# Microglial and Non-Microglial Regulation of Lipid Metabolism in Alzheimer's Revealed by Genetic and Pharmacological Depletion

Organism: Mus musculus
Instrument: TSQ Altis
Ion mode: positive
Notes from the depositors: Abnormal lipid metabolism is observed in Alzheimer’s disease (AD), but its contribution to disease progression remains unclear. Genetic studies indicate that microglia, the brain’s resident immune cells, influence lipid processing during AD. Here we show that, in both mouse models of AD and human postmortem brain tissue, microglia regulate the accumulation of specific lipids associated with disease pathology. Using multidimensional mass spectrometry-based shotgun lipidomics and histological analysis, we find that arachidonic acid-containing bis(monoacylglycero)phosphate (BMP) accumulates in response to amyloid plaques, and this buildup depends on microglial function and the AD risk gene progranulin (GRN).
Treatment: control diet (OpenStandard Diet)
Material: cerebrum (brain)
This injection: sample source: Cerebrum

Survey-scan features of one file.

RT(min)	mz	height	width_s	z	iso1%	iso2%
0.83	984.8	2.4e5	18	-	-	-
0.83	618.9	2.0e5	9	-	-	-
0.83	656.2	1.9e5	12	-	-	-
0.83	644.8	1.8e5	6	-	-	-
0.84	970.2	3.1e5	51	-	-	-
0.84	931.3	2.4e5	23	-	-	-
0.84	995.7	2.3e5	15	-	-	-
0.84	939.9	2.3e5	19	-	-	-
0.84	608.5	1.2e5	10	-	-	-
0.86	859.1	2.6e5	6	-	-	-
0.86	891.8	2.5e5	11	-	-	-
0.86	905.6	2.1e5	9	-	-	-
0.86	944.0	2.0e5	20	-	-	-
0.86	651.0	1.7e5	5	-	-	-
0.86	641.8	1.6e5	29	-	-	-
0.86	604.9	1.5e5	8	-	-	-
0.87	845.9	2.8e5	8	-	-	-
0.87	906.4	2.8e5	19	-	-	-
0.87	852.4	2.7e5	3	-	-	-
0.87	961.4	2.6e5	25	-	-	-
0.87	934.9	2.4e5	6	-	-	-
0.87	955.4	2.4e5	28	1	84	-
0.87	903.3	2.3e5	13	-	-	-
0.87	930.1	2.2e5	9	-	-	-
0.87	925.2	2.1e5	10	-	-	-
0.87	691.7	2.1e5	11	-	-	-
0.87	637.6	2.1e5	23	-	-	-
0.87	614.3	1.6e5	49	-	-	-
0.88	746.7	1.2e6	17	-	-	-
0.88	712.0	3.8e5	6	1	71	-
0.88	728.1	3.8e5	18	-	-	-
0.88	871.6	3.3e5	91	-	-	-
0.88	894.8	2.8e5	8	-	-	-
0.88	991.4	2.8e5	27	-	-	-
0.88	934.5	2.5e5	19	-	-	-
0.88	706.5	2.4e5	54	-	-	-
0.88	978.0	2.3e5	26	-	-	-
0.88	967.8	2.3e5	30	-	-	-
0.88	685.9	1.3e5	17	-	-	-
0.90	866.9	3.0e5	23	-	-	-
0.90	847.0	2.8e5	5	-	-	-
0.90	869.3	2.8e5	9	-	-	-
0.90	889.5	2.8e5	20	-	-	-
0.90	601.9	2.7e5	13	-	-	-
0.90	973.3	2.7e5	25	-	-	-
0.90	878.8	2.5e5	19	-	-	-
0.90	949.7	2.4e5	22	-	-	-
0.90	638.1	1.2e5	6	-	-	-
0.91	823.9	3.5e5	6	-	-	-
0.91	971.0	2.9e5	10	-	-	-
0.91	904.0	2.3e5	9	-	-	-
0.91	933.3	2.2e5	6	-	-	-
0.91	876.0	2.1e5	6	-	-	-
0.91	908.3	1.9e5	8	-	-	-
0.91	617.7	1.7e5	22	-	-	-
0.91	635.9	1.6e5	20	-	-	-
0.92	947.2	2.8e5	18	1	84	-
0.92	920.6	2.8e5	60	-	-	-
0.92	882.7	2.6e5	19	-	-	-
0.92	994.9	2.4e5	33	-	-	-
0.92	951.3	2.3e5	59	-	-	-
0.92	878.0	1.9e5	5	-	-	-
0.92	649.2	1.5e5	7	-	-	-
0.94	874.7	3.6e5	39	-	-	-
0.94	888.5	3.0e5	7	-	-	-
0.94	720.5	2.7e5	41	-	-	-
0.94	943.1	2.6e5	28	-	-	-
0.94	981.4	2.5e5	63	-	-	-
0.94	958.6	2.4e5	33	-	-	-
0.95	710.2	6.2e5	6	-	-	-
0.95	881.6	2.6e5	30	-	-	-
0.95	926.0	2.5e5	12	-	-	-
0.95	966.3	2.4e5	35	-	-	-
0.95	954.6	2.4e5	32	-	-	-
0.95	973.9	2.3e5	18	-	-	-
0.95	957.8	2.3e5	7	-	-	-
0.95	922.3	2.2e5	14	-	-	-
0.95	660.1	1.9e5	40	-	-	-
0.95	635.0	1.5e5	10	-	-	-
0.96	724.9	6.6e5	6	-	-	-
0.96	979.7	2.6e5	63	-	-	-
0.96	996.1	2.3e5	18	-	-	-
0.96	617.0	1.8e5	30	-	-	-
0.96	663.1	1.3e5	4	-	-	-
0.98	746.4	1.1e6	6	-	-	-
0.98	898.6	3.6e5	64	-	-	-
0.98	877.7	2.9e5	55	-	-	-
0.98	882.3	2.6e5	10	-	-	-
0.98	908.7	2.5e5	22	-	-	-
0.98	991.7	2.3e5	31	-	-	-
0.98	954.1	2.1e5	22	-	-	-
0.98	976.6	1.8e5	10	-	-	-
0.98	608.8	1.6e5	10	-	-	-
0.99	707.2	3.4e5	15	-	-	-
0.99	655.5	3.1e5	17	1	61	-
0.99	885.7	2.8e5	59	-	-	-
0.99	893.5	2.7e5	54	-	-	-
0.99	952.2	2.6e5	9	-	-	-
0.99	861.0	2.5e5	6	-	-	-
0.99	977.5	2.3e5	28	-	-	-
